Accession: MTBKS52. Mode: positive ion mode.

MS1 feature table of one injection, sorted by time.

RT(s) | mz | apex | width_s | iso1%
888 | 521.226 | 1.3e1 | 5 | -
888 | 674.670 | 1.2e1 | 3 | -
889 | 284.916 | 3.5e1 | 7 | -
889 | 494.477 | 2.6e1 | 4 | -
889 | 588.568 | 1.8e1 | 3 | -
889 | 687.136 | 2.4e1 | 8 | -
889 | 269.108 | 1.2e1 | 4 | -
890 | 271.100 | 3.6e1 | 13 | -
890 | 969.570 | 1.5e1 | 4 | -
890 | 606.588 | 2.7e1 | 5 | -
890 | 576.555 | 2.4e1 | 8 | -
890 | 538.543 | 2.2e1 | 5 | -
890 | 602.565 | 2.1e1 | 5 | -
890 | 544.481 | 1.5e1 | 9 | -
890 | 495.473 | 1.5e1 | 6 | -
890 | 521.487 | 1.3e1 | 5 | -
891 | 542.205 | 3.4e1 | 7 | -
891 | 524.511 | 3.2e1 | 3 | -
891 | 520.495 | 3.1e1 | 5 | -
891 | 532.488 | 2.3e1 | 9 | -
891 | 484.493 | 2.2e1 | 4 | -
891 | 621.617 | 1.9e1 | 4 | -
891 | 354.183 | 1.2e1 | 4 | -
891 | 564.555 | 2.7e1 | 5 | -
891 | 496.494 | 2.6e1 | 3 | -
891 | 687.124 | 1.6e1 | 4 | -
891 | 452.422 | 1.6e1 | 8 | -
892 | 685.138 | 2.7e1 | 4 | 37
892 | 549.528 | 1.6e1 | 3 | -
892 | 286.909 | 1.5e1 | 5 | -
892 | 113.965 | 1.2e1 | 9 | -
892 | 506.266 | 4.2e1 | 5 | -
892 | 142.992 | 2.3e1 | 4 | -
892 | 538.533 | 2.3e1 | 5 | -
892 | 290.613 | 1.9e1 | 4 | -
892 | 535.509 | 1.8e1 | 3 | -
893 | 526.534 | 2.3e1 | 5 | -
893 | 646.639 | 1.7e1 | 4 | -
893 | 965.552 | 1.6e1 | 6 | -
893 | 448.258 | 6.9e1 | 13 | -
893 | 302.981 | 5.0e1 | 17 | -
893 | 580.581 | 2.8e1 | 5 | -
893 | 528.329 | 1.5e1 | 8 | -
893 | 167.990 | 1.3e1 | 4 | -
893 | 591.583 | 1.1e1 | 5 | -
894 | 140.997 | 5.8e1 | 45 | -
894 | 485.287 | 4.7e1 | 9 | -
894 | 519.473 | 1.5e1 | 3 | -
894 | 1023.496 | 1.5e1 | 5 | -
894 | 689.124 | 1.3e1 | 5 | -
894 | 449.267 | 5.1e1 | 16 | -
894 | 550.540 | 2.7e1 | 7 | -
894 | 101.508 | 2.7e1 | 6 | -
894 | 304.981 | 2.6e1 | 11 | -
894 | 456.453 | 1.5e1 | 6 | -
894 | 633.621 | 1.4e1 | 4 | -
894 | 536.192 | 1.4e1 | 10 | -
895 | 540.201 | 4.4e1 | 8 | -
895 | 636.656 | 2.3e1 | 6 | -
895 | 525.516 | 1.6e1 | 6 | -
895 | 300.979 | 1.1e1 | 4 | -
896 | 314.281 | 6.3e1 | 17 | -
896 | 522.498 | 3.0e1 | 7 | -
896 | 636.644 | 2.3e1 | 5 | -
896 | 312.265 | 2.0e1 | 3 | -
896 | 158.967 | 1.6e1 | 7 | -
896 | 682.149 | 1.6e1 | 4 | -
896 | 605.599 | 1.4e1 | 4 | -
896 | 547.507 | 1.3e1 | 5 | -
896 | 590.558 | 2.3e1 | 4 | -
896 | 114.019 | 2.1e1 | 4 | -
896 | 607.614 | 1.8e1 | 4 | -
896 | 674.670 | 1.6e1 | 3 | -
897 | 641.134 | 3.6e1 | 11 | -
897 | 540.195 | 3.3e1 | 12 | -
897 | 620.622 | 2.6e1 | 6 | -
897 | 602.557 | 2.4e1 | 4 | -
897 | 241.888 | 2.0e1 | 5 | -
897 | 685.162 | 1.9e1 | 5 | -
897 | 256.917 | 1.8e1 | 6 | -
897 | 433.227 | 1.6e1 | 5 | -
897 | 290.617 | 1.6e1 | 6 | -
897 | 544.212 | 1.6e1 | 4 | -
897 | 467.287 | 6.0e1 | 5 | -
897 | 520.490 | 3.4e1 | 4 | -
897 | 506.478 | 2.7e1 | 3 | -
897 | 539.533 | 1.4e1 | 5 | -
897 | 577.567 | 1.3e1 | 4 | -
898 | 510.506 | 3.9e1 | 8 | -
898 | 483.276 | 3.1e1 | 10 | -
898 | 574.545 | 2.9e1 | 6 | -
898 | 687.129 | 2.3e1 | 6 | -
898 | 448.256 | 4.4e1 | 10 | -
898 | 639.126 | 3.8e1 | 5 | -
898 | 518.482 | 3.4e1 | 8 | -
898 | 580.583 | 3.1e1 | 10 | -
898 | 532.503 | 2.7e1 | 4 | -
898 | 605.587 | 1.8e1 | 4 | -
898 | 313.897 | 1.4e1 | 4 | -
898 | 117.959 | 1.4e1 | 5 | -
899 | 562.535 | 2.8e1 | 13 | -
899 | 537.197 | 2.2e1 | 12 | 86
899 | 614.562 | 1.3e1 | 6 | -
899 | 115.968 | 4.9e1 | 6 | -
900 | 572.518 | 2.6e1 | 5 | -
900 | 642.587 | 2.2e1 | 7 | -
900 | 399.404 | 1.9e1 | 3 | -
900 | 521.485 | 1.6e1 | 5 | -
900 | 549.532 | 1.6e1 | 6 | -
900 | 312.261 | 1.4e1 | 3 | -
900 | 634.630 | 3.2e1 | 11 | -
900 | 526.530 | 2.7e1 | 3 | -
900 | 660.636 | 1.6e1 | 4 | -
900 | 271.604 | 1.1e1 | 5 | -
901 | 354.342 | 5.6e1 | 10 | -
901 | 284.918 | 4.7e1 | 10 | -
901 | 622.632 | 3.3e1 | 6 | -
901 | 562.544 | 3.0e1 | 4 | -
901 | 641.121 | 2.6e1 | 4 | -
901 | 291.618 | 2.5e1 | 3 | -
901 | 530.339 | 1.3e1 | 2 | -
901 | 182.969 | 5.4e1 | 6 | -
901 | 548.532 | 3.2e1 | 6 | -
901 | 546.504 | 2.8e1 | 10 | -
901 | 619.581 | 2.0e1 | 6 | -
901 | 470.468 | 1.8e1 | 6 | -
901 | 478.441 | 1.7e1 | 5 | -
902 | 532.494 | 2.7e1 | 8 | -
902 | 595.604 | 2.4e1 | 7 | -
902 | 523.499 | 2.3e1 | 9 | -
902 | 646.620 | 2.1e1 | 5 | -
902 | 270.599 | 1.8e1 | 3 | -
902 | 552.556 | 3.2e1 | 6 | -
902 | 604.585 | 2.8e1 | 6 | -
902 | 967.553 | 2.2e1 | 7 | -
902 | 591.574 | 2.0e1 | 4 | -
902 | 672.649 | 1.8e1 | 3 | -
902 | 679.443 | 1.3e1 | 5 | -
903 | 336.327 | 4.8e1 | 5 | -
903 | 588.544 | 2.4e1 | 4 | -
903 | 633.599 | 1.6e1 | 8 | -
903 | 495.471 | 1.5e1 | 9 | -
903 | 550.539 | 4.7e1 | 7 | -
903 | 144.988 | 4.0e1 | 4 | -
903 | 566.570 | 3.6e1 | 15 | -
903 | 506.267 | 3.0e1 | 4 | -
903 | 568.588 | 2.9e1 | 6 | -
903 | 560.530 | 2.8e1 | 13 | -
903 | 492.459 | 2.4e1 | 7 | -
903 | 607.596 | 2.3e1 | 5 | -
903 | 283.290 | 2.0e1 | 5 | -
903 | 575.539 | 1.9e1 | 4 | -
903 | 146.988 | 1.9e1 | 4 | -
903 | 613.545 | 1.3e1 | 4 | -
904 | 284.914 | 4.7e1 | 3 | -
904 | 548.517 | 3.6e1 | 7 | -
904 | 608.611 | 3.0e1 | 7 | -
904 | 586.543 | 2.3e1 | 6 | -
904 | 518.472 | 2.2e1 | 3 | -
904 | 535.503 | 1.8e1 | 5 | -
904 | 145.958 | 6.2e1 | 10 | -
904 | 639.137 | 3.2e1 | 5 | -
904 | 506.464 | 3.1e1 | 4 | -
904 | 643.135 | 1.9e1 | 4 | -
904 | 684.158 | 1.5e1 | 6 | -
904 | 500.519 | 1.3e1 | 4 | -
905 | 115.966 | 6.1e1 | 10 | -
905 | 650.657 | 2.2e1 | 4 | -
905 | 433.243 | 1.7e1 | 3 | -
905 | 245.885 | 5.8e1 | 4 | -
905 | 508.491 | 3.0e1 | 3 | -
905 | 506.261 | 2.9e1 | 6 | -
905 | 582.603 | 2.8e1 | 5 | -
905 | 646.633 | 2.6e1 | 4 | -
906 | 568.577 | 2.7e1 | 5 | -
906 | 468.289 | 2.1e1 | 4 | -
906 | 113.967 | 2.0e1 | 21 | -
906 | 241.889 | 1.9e1 | 5 | -
906 | 663.670 | 1.7e1 | 9 | -
906 | 561.535 | 1.5e1 | 4 | -
906 | 286.915 | 2.2e1 | 4 | -
906 | 182.193 | 1.8e1 | 5 | -
906 | 113.519 | 1.6e1 | 7 | -
907 | 485.290 | 5.0e1 | 3 | -
907 | 646.643 | 2.9e1 | 4 | -
907 | 100.961 | 2.4e1 | 6 | -
907 | 582.249 | 2.0e1 | 7 | -
907 | 467.278 | 5.5e1 | 6 | -
907 | 101.509 | 5.3e1 | 37 | -
907 | 606.593 | 3.6e1 | 5 | -
907 | 620.618 | 3.3e1 | 5 | -
907 | 256.921 | 2.4e1 | 11 | -
907 | 593.603 | 1.9e1 | 5 | -
907 | 470.473 | 1.7e1 | 9 | -
908 | 138.981 | 4.1e1 | 3 | -
908 | 137.969 | 1.9e1 | 16 | -
908 | 101.968 | 1.5e1 | 16 | -
908 | 641.131 | 2.6e1 | 4 | -
908 | 498.495 | 2.6e1 | 5 | -
909 | 520.494 | 3.4e1 | 9 | -
